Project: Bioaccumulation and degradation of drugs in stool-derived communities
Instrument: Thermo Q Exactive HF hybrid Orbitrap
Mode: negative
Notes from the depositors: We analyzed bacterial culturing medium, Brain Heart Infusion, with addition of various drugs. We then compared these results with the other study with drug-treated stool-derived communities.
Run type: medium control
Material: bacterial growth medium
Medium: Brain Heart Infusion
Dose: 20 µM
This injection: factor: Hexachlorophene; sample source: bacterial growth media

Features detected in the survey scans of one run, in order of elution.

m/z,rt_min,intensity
196.072,2.29,3.0e5
236.104,2.29,2.7e5
321.966,2.29,2.5e5
405.927,2.29,2.2e5
417.226,2.30,1.4e6
291.147,2.30,1.3e6
454.967,2.30,5.1e5
210.077,2.30,4.3e5
303.167,2.30,3.4e5
238.131,2.30,3.3e5
535.030,2.30,3.3e5
342.178,2.30,2.7e5
538.928,2.30,2.6e5
62.008,2.30,2.2e5
543.190,2.30,2.0e5
62.009,2.30,2.0e5
325.000,2.30,1.9e5
397.246,2.30,7.1e5
499.918,2.30,6.8e5
242.078,2.30,4.4e5
288.084,2.30,3.9e5
583.880,2.30,3.5e5
257.162,2.30,3.5e5
667.841,2.30,2.0e5
384.155,2.30,1.9e5
300.135,2.30,1.6e5
585.878,2.30,1.4e5
312.193,2.30,1.3e5
363.179,2.31,1.0e6
431.230,2.31,5.7e5
409.184,2.31,5.1e5
337.152,2.31,2.7e5
211.062,2.31,1.9e5
372.812,2.31,1.9e5
245.093,2.31,1.6e5
800.652,2.31,1.4e5
291.099,2.32,1.0e6
247.112,2.32,6.8e5
425.205,2.32,5.6e5
298.010,2.32,5.6e5
410.170,2.32,3.5e5
370.815,2.32,2.7e5
288.851,2.32,2.5e5
153.032,2.32,2.0e5
375.060,2.32,2.0e5
282.156,2.32,1.9e5
279.084,2.32,1.7e5
464.805,2.33,1.3e6
299.138,2.33,1.0e6
548.767,2.33,8.7e5
381.972,2.33,6.5e5
632.729,2.33,4.7e5
200.067,2.33,4.4e5
465.933,2.33,3.8e5
549.895,2.33,3.1e5
716.690,2.33,2.7e5
633.856,2.33,2.6e5
634.727,2.33,2.5e5
131.084,2.33,2.0e5
345.086,2.33,1.9e5
454.776,2.33,1.7e5
717.818,2.33,1.6e5
718.689,2.33,1.5e5
538.738,2.33,1.4e5
551.893,2.33,1.3e5
456.774,2.33,1.3e5
170.056,2.33,2.7e5
224.115,2.33,2.4e5
439.220,2.33,2.3e5
262.128,2.33,2.1e5
176.092,2.33,2.1e5
197.066,2.34,8.7e5
243.062,2.34,5.8e5
429.218,2.34,5.3e5
468.148,2.34,2.2e5
546.293,2.34,1.6e5
211.082,2.34,1.4e5
311.102,2.35,1.1e6
318.158,2.35,1.1e6
293.151,2.35,6.9e5
310.151,2.35,6.1e5
332.165,2.35,3.7e5
364.163,2.35,3.7e5
196.947,2.35,2.6e5
141.066,2.35,1.8e5
479.025,2.35,1.4e5
333.178,2.35,5.1e5
287.173,2.35,4.7e5
237.099,2.35,3.2e5
395.063,2.35,1.9e5
498.203,2.35,1.4e5
228.088,2.35,1.4e5
210.125,2.36,5.5e5
185.045,2.36,4.7e5
389.194,2.36,2.3e5
428.251,2.36,1.3e5
360.131,2.37,8.1e5
229.083,2.37,7.2e5
143.034,2.37,6.0e5
357.215,2.37,5.8e5
364.188,2.37,5.2e5
362.176,2.37,3.5e5
228.137,2.37,2.4e5
421.222,2.37,2.4e5
231.099,2.37,2.3e5
279.099,2.37,2.2e5
232.119,2.37,1.9e5
263.117,2.37,1.8e5
528.341,2.37,1.6e5
94.980,2.37,1.6e5
455.288,2.37,1.5e5
260.071,2.37,1.4e5
456.181,2.37,1.3e5
687.421,2.37,1.3e5
527.247,2.37,1.1e6
71.013,2.37,7.2e5
210.088,2.37,6.2e5
101.024,2.37,6.2e5
336.170,2.37,5.8e5
201.088,2.37,5.2e5
265.989,2.37,5.0e5
348.160,2.37,5.0e5
401.241,2.37,4.4e5
480.257,2.37,4.3e5
448.231,2.37,4.3e5
61.987,2.37,4.2e5
406.105,2.37,4.1e5
377.193,2.37,4.1e5
172.061,2.37,3.9e5
491.194,2.37,3.7e5
537.305,2.37,3.5e5
334.178,2.37,3.4e5
360.099,2.37,3.3e5
361.107,2.37,3.0e5
275.089,2.37,2.8e5
272.125,2.37,2.8e5
454.268,2.37,2.6e5
235.072,2.37,2.4e5
194.012,2.37,2.4e5
399.189,2.37,2.3e5
258.056,2.37,2.3e5
240.099,2.37,2.2e5
385.246,2.37,2.1e5
424.122,2.37,2.0e5
242.052,2.37,1.9e5
289.141,2.37,1.8e5
461.241,2.37,1.7e5
206.057,2.37,1.7e5
317.021,2.37,1.6e5
134.864,2.37,1.6e5
231.992,2.37,1.6e5
492.257,2.37,1.6e5
415.256,2.37,1.6e5
180.899,2.37,1.5e5
218.103,2.37,1.5e5
346.162,2.37,1.5e5
381.178,2.37,1.4e5
136.076,2.37,1.4e5
183.041,2.37,1.3e5
477.284,2.37,1.3e5
266.088,2.38,1.1e6
254.067,2.38,8.1e5
256.059,2.38,7.4e5
366.046,2.38,6.4e5
189.040,2.38,6.2e5
350.172,2.38,5.1e5
354.126,2.38,4.1e5
356.138,2.38,3.1e5
284.071,2.38,2.9e5
220.082,2.38,2.8e5
352.165,2.38,2.6e5
311.108,2.38,2.5e5
243.146,2.38,2.2e5
149.045,2.38,2.2e5
615.314,2.38,1.9e5
245.097,2.38,1.8e5
94.994,2.38,1.8e5
286.141,2.38,1.7e5
409.165,2.38,1.3e5
427.176,2.39,1.4e6
174.040,2.39,1.0e6
551.284,2.39,9.1e5
356.183,2.39,8.9e5
279.135,2.39,8.2e5
296.099,2.39,8.1e5
545.283,2.39,6.6e5
201.124,2.39,6.3e5
364.128,2.39,6.2e5
819.427,2.39,6.2e5
399.164,2.39,4.5e5
387.150,2.39,3.7e5
313.114,2.39,3.4e5
501.305,2.39,3.3e5
324.193,2.39,3.2e5
395.167,2.39,3.2e5
283.069,2.39,3.2e5
371.230,2.39,3.1e5
427.256,2.39,2.6e5
429.272,2.39,2.2e5
211.072,2.39,2.1e5
440.252,2.39,1.9e5
147.066,2.39,1.9e5
174.077,2.39,1.7e5
452.215,2.39,1.4e5
271.094,2.39,1.3e5
188.056,2.40,9.6e5
120.037,2.40,7.4e5
241.094,2.40,5.7e5
393.200,2.40,3.0e5
453.236,2.40,2.9e5
298.177,2.40,2.7e5
246.088,2.40,1.9e5
152.048,2.40,1.4e5
633.326,2.40,4.6e5
534.297,2.40,4.4e5
514.325,2.40,2.4e5
525.305,2.40,1.9e5
367.154,2.40,1.8e5
264.055,2.40,1.7e5
420.235,2.40,1.3e5
226.131,2.41,6.0e5
190.928,2.41,6.0e5
146.938,2.41,3.5e5
253.119,2.41,1.5e5
272.137,2.41,1.5e5
406.220,2.42,1.6e6
573.362,2.42,1.3e6
502.325,2.42,1.0e6
310.078,2.42,9.3e5
417.199,2.42,3.9e5
431.288,2.42,3.8e5
335.183,2.42,3.5e5
157.061,2.42,3.4e5
137.986,2.42,2.4e5
329.133,2.42,2.1e5
242.187,2.42,1.6e5
71.544,2.42,1.5e5
71.545,2.42,1.3e5
219.044,2.42,8.1e5
728.346,2.42,7.4e5
447.246,2.42,2.9e5
368.120,2.42,2.4e5
337.125,2.42,1.7e5
374.087,2.42,1.7e5
100.003,2.42,1.7e5
387.225,2.43,1.1e6
61.987,2.43,7.8e5
202.072,2.43,6.8e5
241.083,2.43,4.9e5
513.305,2.43,2.9e5
349.173,2.43,2.6e5
399.108,2.43,2.3e5
74.024,2.43,2.2e5
126.055,2.43,2.0e5
836.432,2.43,1.9e5
159.029,2.43,1.7e5
251.117,2.43,1.5e5
421.147,2.43,1.5e5
330.167,2.43,1.4e5
202.997,2.43,1.4e5
369.214,2.43,1.4e5
328.107,2.44,1.6e6
113.024,2.44,1.3e6
293.974,2.44,1.0e6
146.045,2.44,9.9e5
448.230,2.44,9.2e5
301.141,2.44,8.4e5
277.119,2.44,8.3e5
355.162,2.44,7.1e5
343.199,2.44,5.6e5
176.002,2.44,5.1e5
351.060,2.44,4.5e5
98.024,2.44,4.2e5
370.136,2.44,4.2e5
369.178,2.44,4.1e5
397.019,2.44,3.9e5
237.099,2.44,3.5e5
516.250,2.44,3.5e5
274.120,2.44,3.4e5
335.073,2.44,3.4e5
201.051,2.44,3.4e5
201.088,2.44,3.2e5
193.073,2.44,3.2e5
273.088,2.44,3.0e5
274.093,2.44,2.9e5
243.099,2.44,2.8e5
272.125,2.44,2.7e5
275.089,2.44,2.7e5
429.199,2.44,2.7e5
283.945,2.44,2.6e5
471.283,2.44,2.6e5
158.045,2.44,2.5e5
273.109,2.44,2.4e5
387.060,2.44,2.4e5
484.278,2.44,2.4e5
185.093,2.44,2.3e5
356.066,2.44,2.1e5
492.256,2.44,2.1e5
469.231,2.44,2.0e5
401.240,2.44,1.9e5
334.978,2.44,1.8e5
413.241,2.44,1.8e5
100.040,2.44,1.7e5
414.236,2.44,1.6e5
315.120,2.44,1.5e5
214.072,2.44,1.4e5
405.154,2.44,1.4e5
212.056,2.44,1.4e5
287.125,2.45,1.1e6
259.049,2.45,1.0e6
68.995,2.45,9.3e5
242.052,2.45,8.6e5
756.395,2.45,8.2e5
302.136,2.45,6.0e5
78.985,2.45,5.4e5
191.019,2.45,4.1e5
304.134,2.45,4.1e5
156.093,2.45,2.8e5
294.083,2.45,2.5e5
287.968,2.45,2.3e5
243.062,2.45,2.2e5
218.067,2.45,2.1e5
157.025,2.45,2.1e5
357.214,2.45,2.0e5
793.411,2.45,1.9e5
301.177,2.45,1.8e5
345.130,2.45,1.8e5
442.267,2.45,1.8e5
284.045,2.45,1.7e5
391.139,2.45,1.6e5
255.099,2.45,1.5e5
385.173,2.45,1.3e5
70.029,2.45,1.3e5
187.072,2.45,9.1e5
231.098,2.45,8.4e5
445.183,2.45,7.2e5
232.931,2.45,4.8e5
257.114,2.45,3.5e5
229.937,2.45,2.8e5
219.077,2.45,2.8e5
367.136,2.45,1.6e5
246.062,2.45,1.5e5
366.180,2.46,5.9e5
510.267,2.46,5.8e5
100.933,2.46,4.5e5
272.024,2.46,2.1e5
233.930,2.46,1.6e5
142.981,2.46,1.5e5
235.926,2.46,1.3e5
142.050,2.47,1.2e6
187.941,2.47,8.1e5
322.114,2.47,6.4e5
272.162,2.47,4.5e5
367.105,2.47,2.9e5
459.199,2.47,2.5e5
258.110,2.47,1.5e5
444.197,2.47,1.5e5
392.183,2.47,1.4e5
249.019,2.47,1.4e5
61.987,2.48,7.6e5
279.135,2.48,6.7e5
177.040,2.48,5.3e5
245.097,2.48,4.9e5
236.093,2.48,3.9e5
363.178,2.48,3.8e5
376.188,2.48,3.7e5
144.077,2.48,3.1e5
371.230,2.48,3.1e5
174.077,2.48,3.1e5
117.928,2.48,2.6e5
333.130,2.48,2.5e5
409.246,2.48,2.3e5
501.200,2.48,2.1e5
323.101,2.48,1.9e5
235.003,2.48,1.9e5
316.115,2.48,1.9e5
105.018,2.48,1.8e5
447.225,2.48,1.6e5
358.199,2.48,1.6e5
400.220,2.48,1.4e5
355.199,2.48,1.3e5
365.120,2.48,1.1e6
393.188,2.48,1.1e6
409.147,2.48,9.4e5
305.081,2.48,9.0e5
401.157,2.48,6.2e5
201.957,2.48,4.9e5
88.040,2.48,4.1e5
134.046,2.48,3.8e5
444.247,2.48,3.3e5
131.045,2.48,3.3e5
657.326,2.48,3.2e5
314.136,2.48,3.1e5
326.125,2.48,3.1e5
284.162,2.48,3.1e5
260.104,2.48,2.5e5
488.273,2.48,2.4e5
170.045,2.48,2.3e5
224.067,2.48,2.2e5
425.160,2.48,2.1e5
